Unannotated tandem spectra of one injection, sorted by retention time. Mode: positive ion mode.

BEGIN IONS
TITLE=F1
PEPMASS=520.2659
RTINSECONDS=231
520.267 100
134.073 53
206.101 27
157.081 23
218.102 20
160.092 16
209.118 15
145.081 13
252.107 12
264.109 12
119.061 11
135.077 11
476.281 10
207.103 10
146.075 9
414.189 8
224.130 8
304.140 8
212.127 8
143.063 8
170.086 8
171.096 7
178.067 6
169.081 6
296.153 6
158.078 6
428.198 6
184.096 6
END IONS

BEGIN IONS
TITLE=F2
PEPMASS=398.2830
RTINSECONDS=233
226.165 100
154.138 38
227.168 14
198.132 4
155.141 3
END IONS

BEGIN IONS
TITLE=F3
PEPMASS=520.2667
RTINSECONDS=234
520.266 100
218.102 22
414.186 21
209.114 19
206.100 18
157.079 15
145.077 14
134.073 13
264.110 12
184.093 12
159.058 10
146.076 10
158.082 10
304.142 9
518.251 9
186.109 9
160.089 8
172.095 8
207.105 7
119.060 7
143.063 7
183.099 7
476.274 7
148.091 7
159.096 6
131.063 6
173.076 6
223.132 6
END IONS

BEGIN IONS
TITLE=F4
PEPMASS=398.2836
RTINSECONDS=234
226.164 100
242.123 34
154.139 33
212.148 27
256.140 20
170.098 19
152.085 11
243.125 9
140.121 9
238.123 8
224.122 8
198.132 7
143.066 6
396.255 6
155.138 5
257.147 5
328.177 5
300.107 5
210.938 5
227.164 5
337.199 5
98.947 5
END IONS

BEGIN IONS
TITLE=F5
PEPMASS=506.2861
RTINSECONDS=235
506.286 100
134.074 35
504.270 31
488.276 25
206.102 21
157.079 14
172.091 13
212.129 12
105.043 12
444.286 12
414.224 11
218.100 11
143.064 11
160.091 11
131.061 11
236.116 11
272.152 10
198.110 10
220.117 10
146.077 9
462.290 9
169.080 9
208.118 9
119.061 8
234.133 8
145.077 8
129.049 8
183.101 8
END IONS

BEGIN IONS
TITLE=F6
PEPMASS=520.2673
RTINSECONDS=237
520.267 100
134.074 26
157.079 18
160.091 17
264.111 15
206.100 15
476.276 14
145.079 13
143.064 13
105.043 9
159.060 9
169.081 9
178.067 8
148.091 8
131.062 8
218.102 8
171.096 8
209.116 7
146.077 7
252.109 7
133.077 6
119.062 6
180.083 6
198.112 6
159.096 6
428.201 6
184.094 6
207.101 6
END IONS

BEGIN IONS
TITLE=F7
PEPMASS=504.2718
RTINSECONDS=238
218.101 100
504.271 17
219.104 14
260.114 11
146.075 9
134.074 7
145.080 7
159.058 5
160.091 5
288.151 5
424.204 5
261.119 5
119.061 4
206.101 4
143.062 4
105.042 4
157.080 4
159.095 4
488.274 3
131.060 3
END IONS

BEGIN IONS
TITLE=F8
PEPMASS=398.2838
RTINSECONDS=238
242.124 100
170.097 15
243.128 11
152.086 10
352.275 6
224.114 5
398.281 4
226.128 3
END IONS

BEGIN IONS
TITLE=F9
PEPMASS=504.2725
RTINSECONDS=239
218.101 100
504.270 25
134.074 19
219.103 19
160.091 12
145.080 12
119.061 11
146.076 10
157.081 10
143.064 8
206.102 8
159.059 8
186.109 7
462.296 7
158.077 6
105.044 6
171.097 6
414.220 6
198.110 5
288.147 5
172.093 5
184.094 5
214.106 5
196.104 5
197.076 5
400.204 5
169.082 5
488.281 4
END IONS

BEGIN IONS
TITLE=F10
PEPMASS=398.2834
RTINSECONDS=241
242.124 100
170.097 24
152.085 16
243.127 13
226.165 12
224.112 7
END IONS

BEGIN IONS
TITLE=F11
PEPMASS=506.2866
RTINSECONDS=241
218.102 100
504.271 23
506.285 16
219.105 12
146.075 7
424.205 6
134.072 6
145.078 5
160.091 5
288.149 5
174.108 5
157.080 5
232.119 4
197.115 4
295.181 3
460.278 3
END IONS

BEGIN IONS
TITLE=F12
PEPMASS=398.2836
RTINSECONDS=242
242.124 100
170.098 35
152.085 21
224.113 13
243.127 12
171.101 4
226.164 4
196.117 4
124.088 3
END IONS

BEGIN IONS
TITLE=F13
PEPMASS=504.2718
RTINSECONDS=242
218.102 100
504.271 22
219.105 17
146.075 8
232.119 7
157.079 6
160.092 5
288.149 4
261.123 4
145.077 4
206.101 4
174.107 4
250.133 4
134.074 4
424.206 4
241.131 3
END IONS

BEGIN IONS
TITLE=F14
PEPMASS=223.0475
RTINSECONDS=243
207.018 100
208.994 97
190.983 74
151.002 23
209.997 21
208.014 19
136.911 18
192.979 16
END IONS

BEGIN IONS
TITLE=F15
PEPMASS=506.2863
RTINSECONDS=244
506.288 100
218.102 49
325.132 29
504.272 28
134.073 19
157.080 16
145.078 15
400.204 15
250.127 13
186.110 12
220.114 11
414.224 10
180.083 9
219.102 9
159.059 9
209.114 9
174.112 9
462.294 9
105.044 8
119.062 8
183.097 8
212.127 8
159.095 7
288.149 7
194.090 7
161.074 7
326.133 7
187.098 6
END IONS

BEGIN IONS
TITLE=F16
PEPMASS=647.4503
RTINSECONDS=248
335.210 100
336.213 24
317.198 18
318.201 5
351.176 3
333.162 3
END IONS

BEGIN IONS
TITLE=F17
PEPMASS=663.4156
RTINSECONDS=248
351.177 100
333.163 66
352.179 27
369.185 19
334.166 13
622.027 12
315.153 7
370.192 5
353.181 5
357.193 4
660.349 4
335.214 3
329.142 3
END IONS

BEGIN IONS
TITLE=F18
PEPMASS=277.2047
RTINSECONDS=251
275.265 100
257.254 19
274.261 12
106.060 8
88.049 5
102.064 4
256.250 3
231.235 3
91.026 3
END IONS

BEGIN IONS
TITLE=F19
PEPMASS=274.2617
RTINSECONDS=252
274.261 100
256.250 17
106.060 9
88.048 9
102.065 4
230.233 3
70.035 3
257.254 2
212.223 1
85.073 1
71.055 1
231.240 1
END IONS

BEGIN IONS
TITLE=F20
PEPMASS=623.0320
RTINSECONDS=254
623.031 100
540.004 88
477.985 29
558.015 23
475.990 17
455.984 15
415.967 14
393.963 13
413.972 11
541.006 10
331.945 9
289.932 6
351.953 5
457.978 4
353.947 4
END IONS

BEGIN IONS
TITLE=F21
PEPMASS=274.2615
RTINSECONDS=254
274.262 100
256.251 22
230.231 5
106.060 5
88.048 4
257.255 4
102.065 3
141.051 2
91.028 2
105.045 2
226.103 2
147.025 2
158.906 2
END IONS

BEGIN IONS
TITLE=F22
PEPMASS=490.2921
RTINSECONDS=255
490.292 100
148.090 81
446.300 14
157.080 13
222.132 12
149.094 10
146.075 9
150.105 9
174.108 9
206.101 9
398.224 8
272.151 8
134.074 8
143.063 7
472.279 7
234.133 7
338.202 7
105.044 7
221.125 7
145.079 7
169.082 7
171.096 6
160.091 6
223.133 6
159.059 6
131.062 5
133.078 5
447.303 5
END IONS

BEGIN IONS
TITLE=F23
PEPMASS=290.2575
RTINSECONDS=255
242.233 100
290.257 34
88.047 17
243.236 15
118.060 4
END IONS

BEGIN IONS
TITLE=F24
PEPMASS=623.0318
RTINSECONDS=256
623.033 100
540.004 84
477.985 30
558.015 28
393.963 17
475.989 15
455.982 15
413.971 10
331.945 10
415.966 10
541.005 8
351.952 7
289.931 5
457.978 4
559.016 4
END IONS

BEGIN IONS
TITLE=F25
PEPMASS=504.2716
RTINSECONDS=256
218.101 100
504.273 29
157.085 17
159.062 14
146.074 14
183.098 13
161.078 11
145.079 10
172.093 10
219.105 9
135.057 9
147.093 9
159.099 8
109.074 8
174.108 8
268.119 8
202.107 8
197.116 7
261.126 7
163.090 7
169.078 7
121.074 7
250.134 7
198.114 7
288.151 7
460.272 7
134.074 7
188.125 6
END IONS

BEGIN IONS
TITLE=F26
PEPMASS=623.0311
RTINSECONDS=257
623.032 100
540.004 86
477.985 34
558.015 26
393.964 19
475.991 17
455.982 16
413.968 13
331.945 11
415.967 10
541.006 10
351.951 8
289.930 6
457.979 6
395.959 5
287.936 4
269.924 4
END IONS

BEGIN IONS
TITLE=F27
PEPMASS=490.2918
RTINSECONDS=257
490.292 100
148.090 34
160.092 14
384.208 13
145.078 11
206.100 11
446.299 10
157.080 10
134.074 10
221.123 10
143.062 10
234.135 10
272.153 9
150.106 8
146.076 8
337.165 8
159.059 8
472.284 7
149.094 7
398.227 6
222.132 6
273.158 6
186.107 6
169.080 6
171.097 6
338.206 6
274.167 5
172.099 5
END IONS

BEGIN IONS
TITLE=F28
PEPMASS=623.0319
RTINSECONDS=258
623.031 100
540.004 87
477.986 32
558.016 27
475.988 18
393.964 17
455.983 12
415.967 12
413.970 12
331.943 9
541.006 8
351.953 7
457.978 6
289.929 6
125.967 4
291.928 4
353.948 4
END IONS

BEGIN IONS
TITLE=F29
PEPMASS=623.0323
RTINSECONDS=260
623.031 100
540.004 95
477.986 37
558.016 31
475.991 21
393.965 19
455.982 18
413.971 16
415.965 13
541.009 9
331.946 9
351.952 7
289.934 7
457.980 6
269.924 5
287.937 4
311.939 4
559.019 4
290.914 4
395.958 4
END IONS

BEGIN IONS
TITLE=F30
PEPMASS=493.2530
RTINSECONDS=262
490.291 100
311.151 95
148.090 75
491.293 59
312.156 30
134.073 17
174.107 16
160.094 15
206.100 15
221.123 14
446.301 13
326.177 13
146.073 13
157.080 12
234.131 11
171.097 11
143.062 11
337.172 11
149.092 10
223.134 10
197.114 10
169.083 9
208.114 9
417.230 9
107.058 9
150.106 8
218.101 8
209.115 8
END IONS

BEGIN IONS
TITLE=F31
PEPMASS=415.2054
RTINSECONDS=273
119.061 100
107.059 13
135.057 13
120.064 11
END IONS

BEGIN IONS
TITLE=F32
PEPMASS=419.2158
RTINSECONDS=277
185.077 100
419.215 80
251.128 71
157.081 67
199.094 63
173.077 54
145.080 52
159.096 51
143.063 46
175.092 42
187.093 42
159.060 39
209.080 39
171.097 38
237.113 37
211.095 36
225.110 35
195.099 34
197.080 32
161.075 31
121.041 31
183.098 31
252.137 31
173.114 30
156.073 30
135.058 30
133.077 30
197.115 30
END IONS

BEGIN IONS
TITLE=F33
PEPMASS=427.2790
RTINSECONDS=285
145.079 100
157.080 48
105.044 47
143.063 34
121.077 32
171.097 29
159.096 27
131.062 27
107.059 26
119.061 25
147.095 21
146.083 21
158.086 18
169.082 18
93.043 18
197.114 16
135.094 15
130.054 13
91.027 13
185.114 12
133.079 12
223.131 12
209.116 11
156.072 11
185.078 11
195.097 11
121.040 11
129.047 10
END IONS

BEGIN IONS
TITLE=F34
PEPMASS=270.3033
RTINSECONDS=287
270.303 100
186.204 24
136.039 4
187.215 3
95.060 3
184.095 3
135.060 2
145.079 2
158.169 2
END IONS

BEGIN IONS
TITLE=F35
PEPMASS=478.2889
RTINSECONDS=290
337.265 100
338.267 28
306.268 22
95.058 6
121.076 5
81.042 5
154.988 5
98.957 5
133.077 4
307.271 4
123.092 4
263.226 4
339.271 4
135.094 4
93.042 3
146.076 3
190.103 3
107.059 3
109.076 3
173.003 3
245.212 3
175.129 3
216.048 3
134.073 3
END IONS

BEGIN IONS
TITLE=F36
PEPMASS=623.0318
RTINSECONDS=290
623.032 100
540.005 82
477.987 32
558.016 25
475.991 17
393.965 15
455.983 13
413.971 11
415.967 10
331.944 9
541.005 8
351.954 6
478.984 4
289.929 4
457.978 4
END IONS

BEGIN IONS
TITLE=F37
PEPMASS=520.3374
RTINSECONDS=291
184.055 100
104.081 28
520.338 13
185.058 6
124.976 6
86.068 4
502.327 4
337.264 3
END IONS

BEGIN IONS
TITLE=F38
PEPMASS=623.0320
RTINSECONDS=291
623.032 100
540.005 79
477.986 30
558.015 27
475.991 16
393.965 15
455.982 13
541.007 12
413.971 10
331.946 10
415.966 9
457.980 5
351.952 5
289.932 5
353.949 4
END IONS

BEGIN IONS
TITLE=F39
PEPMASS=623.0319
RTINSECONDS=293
623.032 100
540.004 84
477.987 30
558.016 26
475.991 18
393.964 18
455.983 17
413.968 12
415.968 11
331.945 9
541.007 9
289.933 7
351.951 7
291.928 5
395.960 4
290.917 4
457.978 4
559.019 4
END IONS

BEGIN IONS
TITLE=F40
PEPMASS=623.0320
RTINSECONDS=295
623.031 100
540.004 86
477.985 30
558.014 26
475.989 17
393.963 16
455.983 15
415.966 13
541.008 12
413.969 9
331.945 8
351.950 7
457.977 6
395.961 4
353.948 4
478.984 4
289.930 4
END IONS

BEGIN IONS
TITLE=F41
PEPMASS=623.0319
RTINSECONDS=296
623.032 100
540.005 80
477.985 28
558.015 20
475.989 17
393.964 16
455.982 13
415.966 10
413.970 10
541.006 8
331.943 7
351.953 6
289.931 6
353.947 6
457.978 4
478.985 4
329.949 4
END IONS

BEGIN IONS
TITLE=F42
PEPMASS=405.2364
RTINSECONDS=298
159.060 100
121.041 72
197.114 72
157.079 69
105.044 66
143.063 58
145.079 49
199.095 46
169.081 43
237.112 38
185.077 35
251.129 35
142.056 34
183.099 33
197.077 30
119.060 29
171.097 29
155.064 27
107.059 27
209.078 27
131.062 27
181.082 26
211.093 26
133.079 26
182.090 26
187.095 26
263.129 24
159.097 23
END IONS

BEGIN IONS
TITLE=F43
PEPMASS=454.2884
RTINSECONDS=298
313.263 100
282.269 21
314.263 21
335.181 11
317.170 8
239.228 7
145.079 6
283.268 5
211.099 5
199.098 5
353.198 5
257.241 4
159.063 4
185.080 4
154.990 4
171.060 3
195.100 3
159.097 3
95.057 3
135.052 3
97.071 3
225.072 3
END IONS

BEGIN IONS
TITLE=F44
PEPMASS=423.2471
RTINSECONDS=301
145.079 100
157.080 92
143.063 67
131.063 52
171.097 51
159.059 46
183.098 45
135.058 44
197.115 44
119.061 41
105.044 40
133.077 36
169.081 35
209.116 34
107.059 33
159.095 33
121.041 33
195.098 30
93.042 28
161.076 28
199.094 28
158.086 24
185.078 24
142.055 23
149.074 23
91.026 23
185.113 23
156.073 23
END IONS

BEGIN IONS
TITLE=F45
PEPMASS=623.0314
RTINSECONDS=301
623.032 100
540.003 81
477.986 29
558.015 24
393.964 17
455.981 15
475.989 14
621.353 13
413.972 10
415.968 10
331.944 9
541.007 8
351.953 7
271.152 4
289.931 4
END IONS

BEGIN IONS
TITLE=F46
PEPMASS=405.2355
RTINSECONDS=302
159.060 100
121.040 66
157.080 57
305.179 56
161.075 49
197.114 49
251.128 48
143.063 48
145.079 44
171.097 43
185.077 42
209.078 40
405.236 34
169.081 32
237.111 32
142.055 31
223.096 29
249.112 29
199.095 28
263.129 28
105.044 26
156.072 25
187.093 25
225.111 25
131.062 24
155.063 23
197.080 23
119.061 22
END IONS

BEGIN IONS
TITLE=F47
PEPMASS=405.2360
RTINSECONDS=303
159.060 100
121.040 76
157.080 55
197.115 52
145.079 46
161.074 44
169.081 44
143.063 43
305.179 37
237.113 32
251.129 32
131.062 31
171.097 31
187.094 30
185.077 30
199.093 30
209.078 30
223.094 29
107.059 29
405.235 27
142.056 27
105.043 27
155.064 26
263.130 26
133.078 26
182.090 25
249.115 24
183.096 24
END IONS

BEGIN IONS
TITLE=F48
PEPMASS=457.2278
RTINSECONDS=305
457.227 100
337.266 57
194.985 31
439.222 17
120.943 13
338.269 12
159.059 8
337.197 7
119.058 7
236.133 6
145.081 5
107.060 5
123.093 5
142.056 5
176.975 5
203.159 5
END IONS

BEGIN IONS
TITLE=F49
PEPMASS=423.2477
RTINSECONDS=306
145.079 100
157.079 78
159.060 59
197.114 53
143.063 51
105.044 46
119.061 46
147.094 41
131.063 39
183.098 38
209.116 38
169.082 36
185.077 35
133.078 34
159.096 33
161.076 29
195.099 29
158.087 29
171.097 28
144.071 26
121.039 26
135.059 24
93.042 24
121.077 23
197.083 22
156.073 21
146.082 21
130.055 21
END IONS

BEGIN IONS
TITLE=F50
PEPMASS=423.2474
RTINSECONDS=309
157.080 100
145.079 79
133.077 63
105.044 57
131.062 53
197.113 52
159.060 52
119.060 50
143.063 47
169.080 46
183.097 45
209.115 39
121.040 38
171.096 34
195.100 32
93.042 32
107.059 32
135.057 30
159.096 29
156.072 28
142.055 26
161.076 24
198.120 23
155.065 22
147.094 21
144.070 20
185.077 20
223.132 20
END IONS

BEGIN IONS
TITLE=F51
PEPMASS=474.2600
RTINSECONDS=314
218.102 100
212.127 40
172.093 35
219.104 26
145.079 23
184.095 23
157.080 22
224.128 22
258.134 19
209.110 19
198.113 19
186.110 18
169.082 17
143.063 16
105.044 16
197.102 15
276.162 15
283.144 14
238.144 14
146.076 14
262.145 14
236.133 14
159.057 13
119.059 12
223.130 12
158.079 12
250.146 12
256.116 11
END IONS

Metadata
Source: Clavulinopsis laeticolor
Mass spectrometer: impact HD
Material: mushroom fruiting body tissue
Setting: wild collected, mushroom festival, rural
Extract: methanol
Project: Mount Pisgah Mushrooms 2019 Samples
Keywords: Mushrooms, Mount Pisgah
Repository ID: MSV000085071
